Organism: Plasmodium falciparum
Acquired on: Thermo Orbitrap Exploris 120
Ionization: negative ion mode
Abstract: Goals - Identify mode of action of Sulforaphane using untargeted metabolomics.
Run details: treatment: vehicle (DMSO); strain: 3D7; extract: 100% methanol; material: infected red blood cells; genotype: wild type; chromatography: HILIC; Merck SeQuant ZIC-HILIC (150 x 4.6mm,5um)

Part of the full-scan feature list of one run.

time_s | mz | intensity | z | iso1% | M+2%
489 | 237.080 | 6.6e5 | - | - | -
489 | 89.027 | 1.6e5 | - | - | -
491 | 237.068 | 2.8e5 | - | - | -
491 | 191.020 | 1.3e5 | - | - | -
491 | 464.263 | 1.2e5 | - | - | -
491 | 143.035 | 1.1e5 | - | - | -
491 | 329.249 | 7.0e4 | - | - | -
492 | 237.075 | 3.7e5 | - | - | -
492 | 277.217 | 9.5e4 | - | - | -
492 | 693.431 | 9.0e4 | - | - | -
492 | 131.035 | 6.8e4 | - | - | -
493 | 691.423 | 5.3e5 | - | - | -
493 | 237.078 | 4.6e5 | - | - | -
493 | 143.916 | 1.5e5 | - | - | -
493 | 479.182 | 1.0e5 | - | - | -
493 | 300.095 | 1.0e5 | - | - | -
493 | 656.302 | 6.6e4 | - | - | -
494 | 91.040 | 3.7e5 | - | - | -
494 | 237.111 | 3.2e5 | - | - | -
494 | 127.897 | 8.8e4 | - | - | -
495 | 475.212 | 2.6e5 | - | - | -
495 | 463.260 | 4.1e5 | - | - | -
495 | 954.388 | 1.5e5 | - | - | -
495 | 641.091 | 1.4e5 | - | - | -
495 | 199.145 | 1.2e5 | - | - | -
495 | 93.020 | 9.6e4 | - | - | -
495 | 239.079 | 8.6e4 | - | - | -
495 | 183.103 | 8.6e4 | - | - | -
495 | 185.155 | 6.8e4 | - | - | -
496 | 692.438 | 2.0e5 | - | - | -
496 | 122.025 | 9.8e4 | - | - | -
497 | 123.902 | 4.8e5 | - | - | -
497 | 417.199 | 2.7e5 | - | - | -
497 | 79.958 | 2.4e5 | - | - | -
497 | 125.900 | 2.1e5 | - | - | -
497 | 240.084 | 1.3e5 | - | - | -
497 | 170.082 | 1.0e5 | - | - | -
497 | 678.307 | 7.6e4 | - | - | -
499 | 237.106 | 5.8e5 | - | - | -
499 | 655.298 | 1.6e5 | - | - | -
499 | 689.466 | 1.3e5 | - | - | -
499 | 326.024 | 9.8e4 | - | - | -
499 | 192.083 | 7.5e4 | - | - | -
500 | 237.104 | 6.6e5 | - | - | -
500 | 79.957 | 4.0e5 | - | - | -
500 | 91.030 | 1.3e5 | - | - | -
500 | 129.092 | 7.7e4 | - | - | -
500 | 79.255 | 6.6e4 | - | - | -
500 | 203.834 | 6.4e4 | - | - | -
500 | 103.040 | 6.4e4 | - | - | -
501 | 237.108 | 3.0e5 | - | - | -
501 | 237.120 | 1.9e5 | - | - | -
502 | 715.284 | 2.4e5 | 1 | 39 | -
502 | 237.051 | 1.5e5 | - | - | -
502 | 237.134 | 1.2e5 | - | - | -
503 | 185.075 | 8.2e4 | - | - | -
503 | 570.246 | 8.0e4 | - | - | -
503 | 134.865 | 6.7e4 | - | - | -
504 | 689.389 | 1.4e5 | - | - | -
504 | 260.133 | 1.4e5 | - | - | -
505 | 548.321 | 1.9e5 | - | - | -
505 | 611.272 | 1.3e5 | - | - | -
505 | 132.868 | 1.0e5 | - | - | -
505 | 165.041 | 2.5e5 | - | - | -
505 | 373.173 | 8.0e4 | - | - | -
505 | 93.020 | 7.5e4 | - | - | -
505 | 214.833 | 6.4e4 | - | - | -
506 | 91.030 | 1.3e5 | - | - | -
506 | 107.934 | 1.1e5 | - | - | -
506 | 93.001 | 8.9e4 | - | - | -
506 | 330.167 | 7.9e4 | - | - | -
507 | 178.067 | 1.0e5 | - | - | -
507 | 313.078 | 7.3e4 | - | - | -
507 | 212.835 | 6.9e4 | - | - | -
508 | 547.317 | 6.6e5 | - | - | -
508 | 241.092 | 6.7e4 | - | - | -
509 | 267.066 | 2.8e5 | - | - | -
509 | 337.017 | 2.4e5 | - | - | -
509 | 237.068 | 8.6e4 | - | - | -
510 | 111.020 | 4.7e5 | - | - | -
510 | 384.145 | 1.6e5 | - | - | -
510 | 608.234 | 7.1e4 | - | - | -
511 | 441.166 | 4.7e5 | 1 | 17 | -
511 | 735.273 | 2.5e5 | - | - | -
511 | 352.064 | 1.0e5 | - | - | -
511 | 258.098 | 8.8e4 | - | - | -
512 | 76.715 | 2.8e5 | - | - | -
512 | 267.073 | 2.7e5 | 1 | 18 | -
512 | 513.147 | 1.6e5 | - | - | -
512 | 924.377 | 1.4e5 | 1 | 44 | -
512 | 116.035 | 1.2e5 | - | - | -
512 | 423.093 | 1.1e5 | - | - | -
512 | 173.082 | 9.4e4 | - | - | -
512 | 524.177 | 7.1e4 | - | - | -
513 | 335.068 | 3.1e5 | - | - | -
513 | 592.270 | 1.7e5 | - | - | -
513 | 686.278 | 1.3e5 | 1 | 42 | -
513 | 505.172 | 1.2e5 | - | - | -
514 | 544.175 | 1.4e5 | - | - | -
514 | 305.081 | 1.1e5 | - | - | -
